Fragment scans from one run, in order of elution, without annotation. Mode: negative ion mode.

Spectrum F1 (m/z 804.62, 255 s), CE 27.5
Mass	724.94	725.62	735.11	735.88	744.85	745.82	749.67	751.26	759.49	760.27	763.36	764.01	767.60	768.92	769.86	773.48	777.56	779.57	780.48	781.69	783.11	784.02	785.18	788.14	789.32	790.23	793.90	794.51
Relative intensity	6	4	7	2	4	3	5	2	3	6	28	13	11	3	6	62	4	48	4	2	26	31	5	25	100	14	50	15

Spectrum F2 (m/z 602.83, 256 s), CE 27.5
Mass	591.81
Relative intensity	100

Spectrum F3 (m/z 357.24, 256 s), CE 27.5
Mass	277.24	278.29	321.23	322.36	339.26	340.34
Relative intensity	13	2	19	5	100	19

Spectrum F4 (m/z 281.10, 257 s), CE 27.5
Mass	263.10
Relative intensity	100

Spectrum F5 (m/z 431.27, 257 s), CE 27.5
Mass	159.93	161.00	186.04	202.13	244.11	288.11	289.08	304.23	305.18	314.03	325.25	341.36	343.23	345.28	355.16	367.74	370.18	384.91	386.55	387.28	387.99	391.35	398.18	400.15	412.11	413.18	414.11	416.92
Relative intensity	100	15	8	4	3	7	4	42	9	3	11	4	3	3	4	5	6	4	15	4	5	7	3	3	10	14	12	5

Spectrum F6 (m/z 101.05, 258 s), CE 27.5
Mass	56.94	73.02	101.02
Relative intensity	13	1	100

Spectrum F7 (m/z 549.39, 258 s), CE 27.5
Mass	233.25	415.34	463.45	464.53	487.37	488.40	505.60	531.35	532.44
Relative intensity	2	2	100	21	64	22	4	53	14

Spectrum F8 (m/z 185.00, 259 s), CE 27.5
Mass	72.80	88.97	96.97	113.22	114.91	122.96	126.46	127.21	139.18	140.06	141.01	153.06	165.93	167.09	185.10
Relative intensity	3	15	5	3	5	3	3	2	9	13	34	2	3	100	26

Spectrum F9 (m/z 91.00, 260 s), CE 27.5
Mass	59.04	70.94	88.92	91.04
Relative intensity	3	7	2	100

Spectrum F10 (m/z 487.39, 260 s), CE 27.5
Mass	274.36	289.10	303.11	309.34	323.29	325.17	345.29	361.25	376.12	380.31	383.27	397.39	400.05	408.11	441.94	443.10	446.25	450.15	451.14	455.07	460.71	464.01	468.28	469.15	469.98	473.03	478.70	484.99
Relative intensity	10	17	13	18	14	17	9	100	36	9	33	10	15	11	10	48	17	11	9	10	10	28	50	71	11	23	9	10

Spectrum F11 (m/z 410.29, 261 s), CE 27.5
Mass	127.90	146.11	281.17	282.16	323.20	364.24	365.29	366.26	367.18	387.04	391.23	392.31	393.25
Relative intensity	48	3	100	9	2	2	12	17	4	2	2	13	3

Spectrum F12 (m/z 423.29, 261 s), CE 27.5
Mass	136.32	153.99	166.91	226.25	269.44	292.31	303.47	306.29	318.23	334.21	335.39	336.03	347.20	353.82	359.22	360.13	364.43	378.23	379.06	384.25	390.72	392.40	399.13	404.35	405.12	405.96	407.33	414.58
Relative intensity	6	24	6	8	8	5	6	7	7	6	8	10	12	13	9	8	16	20	30	7	10	10	14	47	100	28	12	7

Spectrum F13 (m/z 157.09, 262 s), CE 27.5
Mass	112.28	113.07	116.89	127.00	138.14	139.07	157.05
Relative intensity	5	6	1	2	2	6	100

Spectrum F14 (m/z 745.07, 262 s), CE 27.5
Mass	307.15	598.01	620.83	662.01	680.55	696.87	697.93	699.74	703.74	709.34	710.03	728.97	729.60	733.08	734.90	735.65
Relative intensity	3	2	3	2	2	4	2	7	7	4	3	3	4	3	100	36

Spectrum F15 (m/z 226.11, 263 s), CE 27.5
Mass	167.10	181.09	182.13	183.15	184.09	185.17
Relative intensity	4	3	7	3	100	4

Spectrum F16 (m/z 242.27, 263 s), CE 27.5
Mass	73.94	85.96	123.14	163.24	167.06	168.05	171.99	180.14	181.18	196.97	198.11	199.01	200.21	212.92	223.16	224.09	224.95	228.97
Relative intensity	4	11	3	2	13	3	3	100	23	10	10	8	3	20	4	24	13	2

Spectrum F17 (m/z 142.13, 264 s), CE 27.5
Mass	57.05	57.99	70.89	71.94	80.99	86.08	94.96	96.91	98.01	99.02	100.92	101.95	103.05	111.08	112.97	113.96	123.12	125.00	127.12	142.22
Relative intensity	1	1	3	1	1	1	1	3	1	3	4	1	1	1	1	1	1	1	2	100

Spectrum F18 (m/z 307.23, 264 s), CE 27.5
Mass	233.06	245.22	257.16	259.20	260.13	261.15	262.19	263.02	279.07	289.19
Relative intensity	8	4	3	100	17	94	19	6	9	8

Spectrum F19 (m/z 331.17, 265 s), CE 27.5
Mass	161.89	162.94	189.15	243.19	244.29	253.12	269.14	270.24	287.18	288.25	295.03	313.18	314.31
Relative intensity	37	3	5	22	4	5	55	8	100	13	2	29	7

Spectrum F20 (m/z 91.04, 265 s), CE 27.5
Mass	58.91	70.90	89.01	90.96
Relative intensity	5	6	3	100

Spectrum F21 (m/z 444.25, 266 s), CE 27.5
Mass	127.97	129.09	145.91	147.05	194.19	253.00	271.09	272.09	297.11	314.47	315.16	316.16	338.22	339.27	370.37	382.23	400.06	401.28	411.34	412.13	422.75	425.14	426.24	427.27
Relative intensity	48	3	72	2	4	6	31	11	2	14	66	14	2	3	2	3	48	8	3	2	4	9	100	36

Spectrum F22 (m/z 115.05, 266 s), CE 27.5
Mass	70.98	96.89	114.90
Relative intensity	6	1	100

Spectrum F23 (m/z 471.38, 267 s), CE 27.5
Mass	230.20	273.62	307.24	317.42	318.95	320.75	324.53	341.39	342.47	351.11	363.85	378.16	381.74	382.90	384.22	386.54	390.99	410.16	411.25	414.30	424.08	426.17	426.87	428.46	450.69	452.26	453.36	471.14
Relative intensity	14	15	20	17	18	42	14	28	15	32	17	15	18	27	23	18	14	16	30	15	15	66	37	100	15	75	99	15

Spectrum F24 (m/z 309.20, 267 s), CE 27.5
Mass	247.22	248.22	265.23	291.22	292.24
Relative intensity	100	16	3	58	9

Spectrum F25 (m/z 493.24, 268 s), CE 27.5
Mass	315.27	373.35	374.38	450.04	462.25	475.21	476.23	492.94
Relative intensity	2	14	4	2	3	100	29	5

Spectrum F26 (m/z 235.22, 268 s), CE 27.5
Mass	78.88	126.13	147.08	163.18	165.71	173.01	174.78	178.10	181.30	188.15	190.07	191.01	192.21	194.95	203.05	217.25	220.16	221.42	233.30	234.83
Relative intensity	100	2	2	7	3	17	5	18	3	3	10	30	2	12	5	15	59	3	2	3

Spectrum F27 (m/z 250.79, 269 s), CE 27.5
Mass	92.99	97.00	100.91	136.93	179.20	188.90	205.13	206.62	218.12	219.02	220.22	222.05	232.34	233.07	233.96	235.21
Relative intensity	2	3	3	8	20	24	6	100	3	6	3	2	3	26	5	4

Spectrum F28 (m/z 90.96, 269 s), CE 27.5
Mass	58.98	70.90	88.96	90.89
Relative intensity	5	6	3	100

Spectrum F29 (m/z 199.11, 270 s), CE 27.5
Mass	70.92	98.95	127.11	133.79	137.16	140.94	153.00	154.06	155.03	156.09	157.11	165.91	166.89	170.29	171.07	180.39	181.13	182.05	197.47	199.23
Relative intensity	2	19	4	2	8	3	52	9	57	4	7	5	22	2	2	19	100	6	3	57

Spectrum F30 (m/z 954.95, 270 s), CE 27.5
Mass	642.24	643.29	772.09	858.62	865.31	873.45	878.64	892.38	922.78	924.42	925.36	928.87	931.18	931.81	934.09	934.77	936.19	937.45	938.37	940.24	940.89
Relative intensity	3	2	2	2	2	2	2	3	17	3	3	16	10	9	20	2	8	100	27	7	3

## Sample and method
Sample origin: Rattus norvegicus
MS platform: Thermo Q Exactive Orbitrap
Preparation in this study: Brain hemisphere flash frozen in liquid nitrogen; reversed phase ACE Excel 2 C18-PFP column (100 x 2.1 mm, 2 um); Thermo Q Exactive Orbitrap, positive and negative modes.
Material: brain tissue
Method: negative mode, reversed phase C18-PFP
Run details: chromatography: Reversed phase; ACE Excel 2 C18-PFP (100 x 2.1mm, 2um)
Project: Cocaine administration and withdrawal
